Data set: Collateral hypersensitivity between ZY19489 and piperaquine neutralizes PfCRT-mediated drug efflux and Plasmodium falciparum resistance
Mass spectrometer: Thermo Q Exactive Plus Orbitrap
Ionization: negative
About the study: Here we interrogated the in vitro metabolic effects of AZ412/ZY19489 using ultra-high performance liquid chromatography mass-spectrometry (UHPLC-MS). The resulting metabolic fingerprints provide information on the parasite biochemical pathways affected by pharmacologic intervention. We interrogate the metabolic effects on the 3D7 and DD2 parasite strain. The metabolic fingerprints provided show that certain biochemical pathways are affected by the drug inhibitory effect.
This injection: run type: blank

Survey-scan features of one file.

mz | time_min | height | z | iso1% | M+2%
222.955 | 14.04 | 6.3e4 | - | - | -
199.957 | 14.05 | 4.6e5 | - | - | -
174.980 | 14.05 | 2.6e5 | - | - | -
533.874 | 14.05 | 1.9e5 | - | - | -
625.858 | 14.05 | 1.2e5 | - | - | -
526.862 | 14.05 | 1.0e5 | - | - | -
651.412 | 14.05 | 8.7e4 | - | - | -
703.351 | 14.05 | 8.6e4 | - | - | -
350.989 | 14.05 | 8.4e4 | - | - | -
244.960 | 14.05 | 6.2e4 | - | - | -
174.627 | 14.06 | 9.6e4 | - | - | -
191.056 | 14.06 | 9.1e4 | - | - | -
614.867 | 14.07 | 4.5e5 | 1 | 8 | -
254.103 | 14.07 | 3.3e5 | - | - | -
739.394 | 14.07 | 2.3e5 | - | - | -
378.913 | 14.07 | 1.4e5 | - | - | -
709.839 | 14.07 | 9.1e4 | - | - | -
201.952 | 14.07 | 7.1e4 | - | - | -
832.001 | 14.07 | 6.0e4 | - | - | -
827.878 | 14.07 | 5.8e4 | 2 | 53 | -
790.831 | 14.08 | 5.0e5 | 1 | 13 | -
548.867 | 14.08 | 4.5e5 | - | - | -
127.576 | 14.08 | 4.3e5 | - | - | -
538.863 | 14.08 | 3.1e5 | - | - | -
827.376 | 14.08 | 2.9e5 | 1 | 11 | -
579.796 | 14.08 | 2.7e5 | - | - | -
626.846 | 14.08 | 2.5e5 | - | - | -
915.358 | 14.08 | 2.5e5 | 1 | 15 | -
710.835 | 14.08 | 2.5e5 | - | - | -
714.828 | 14.08 | 2.0e5 | - | - | -
966.795 | 14.08 | 1.6e5 | - | - | -
801.822 | 14.08 | 1.6e5 | - | - | -
713.840 | 14.08 | 1.4e5 | - | - | -
902.772 | 14.08 | 1.4e5 | - | - | -
213.972 | 14.08 | 1.3e5 | - | - | -
755.761 | 14.08 | 1.3e5 | - | - | -
951.903 | 14.08 | 9.5e4 | - | - | -
542.856 | 14.08 | 8.7e4 | - | - | -
890.792 | 14.08 | 7.0e4 | - | - | -
450.882 | 14.09 | 2.7e5 | - | - | -
802.810 | 14.09 | 1.0e5 | - | - | -
462.861 | 14.09 | 9.5e4 | - | - | -
889.804 | 14.09 | 8.6e4 | - | - | -
791.333 | 14.09 | 8.0e4 | 2 | 81 | -
553.340 | 14.10 | 1.3e5 | - | - | -
219.087 | 14.10 | 1.1e5 | - | - | -
564.832 | 14.10 | 8.7e4 | - | - | -
565.319 | 14.10 | 7.6e4 | - | - | -
244.010 | 14.10 | 6.3e4 | - | - | -
794.824 | 14.10 | 6.1e4 | - | - | -
978.773 | 14.10 | 6.1e4 | - | - | -
900.796 | 14.10 | 6.0e4 | - | - | -
943.389 | 14.10 | 5.6e4 | - | - | -
189.077 | 14.11 | 5.0e5 | 1 | 7 | -
264.952 | 14.11 | 2.7e5 | - | - | -
174.981 | 14.11 | 2.6e5 | - | - | -
724.831 | 14.11 | 2.0e5 | - | - | -
174.964 | 14.11 | 1.2e5 | - | - | -
641.323 | 14.11 | 1.2e5 | - | - | -
350.872 | 14.11 | 1.1e5 | - | - | -
350.935 | 14.11 | 1.0e5 | - | - | -
174.948 | 14.11 | 8.6e4 | - | - | -
174.989 | 14.11 | 8.4e4 | - | - | -
740.796 | 14.11 | 6.7e4 | - | - | -
174.929 | 14.11 | 6.4e4 | - | - | -
174.914 | 14.11 | 6.2e4 | - | - | -
477.338 | 14.11 | 6.1e4 | - | - | -
186.936 | 14.11 | 5.9e4 | - | - | -
174.973 | 14.12 | 3.1e5 | - | - | -
174.938 | 14.12 | 2.2e5 | - | - | -
350.967 | 14.12 | 9.2e4 | - | - | -
174.945 | 14.12 | 6.6e4 | - | - | -
272.938 | 14.12 | 6.0e4 | - | - | -
465.359 | 14.13 | 6.1e4 | - | - | -
174.998 | 14.14 | 7.4e4 | - | - | -
166.015 | 14.15 | 9.2e4 | - | - | -
174.972 | 14.17 | 2.3e5 | - | - | -
198.077 | 14.17 | 1.5e5 | - | - | -
187.061 | 14.17 | 1.4e5 | - | - | -
132.995 | 14.17 | 1.1e5 | - | - | -
161.009 | 14.17 | 7.5e4 | - | - | -
159.066 | 14.18 | 3.2e5 | - | - | -
219.087 | 14.18 | 1.3e5 | - | - | -
270.135 | 14.18 | 8.0e4 | - | - | -
288.910 | 14.18 | 7.8e4 | - | - | -
182.997 | 14.18 | 7.1e4 | - | - | -
177.002 | 14.18 | 5.9e4 | - | - | -
136.077 | 14.19 | 2.3e5 | - | - | -
202.998 | 14.21 | 8.0e4 | - | - | -
202.002 | 14.21 | 6.2e4 | - | - | -
174.961 | 14.24 | 2.3e5 | - | - | -
172.062 | 14.24 | 9.7e4 | - | - | -
188.093 | 14.25 | 1.2e5 | - | - | -
174.933 | 14.25 | 1.1e5 | - | - | -
381.072 | 14.27 | 9.4e4 | - | - | -
174.990 | 14.28 | 5.6e4 | - | - | -
191.020 | 14.30 | 1.3e5 | - | - | -
174.981 | 14.30 | 1.0e5 | - | - | -
145.014 | 14.30 | 6.9e4 | - | - | -
177.040 | 14.32 | 2.0e5 | - | - | -
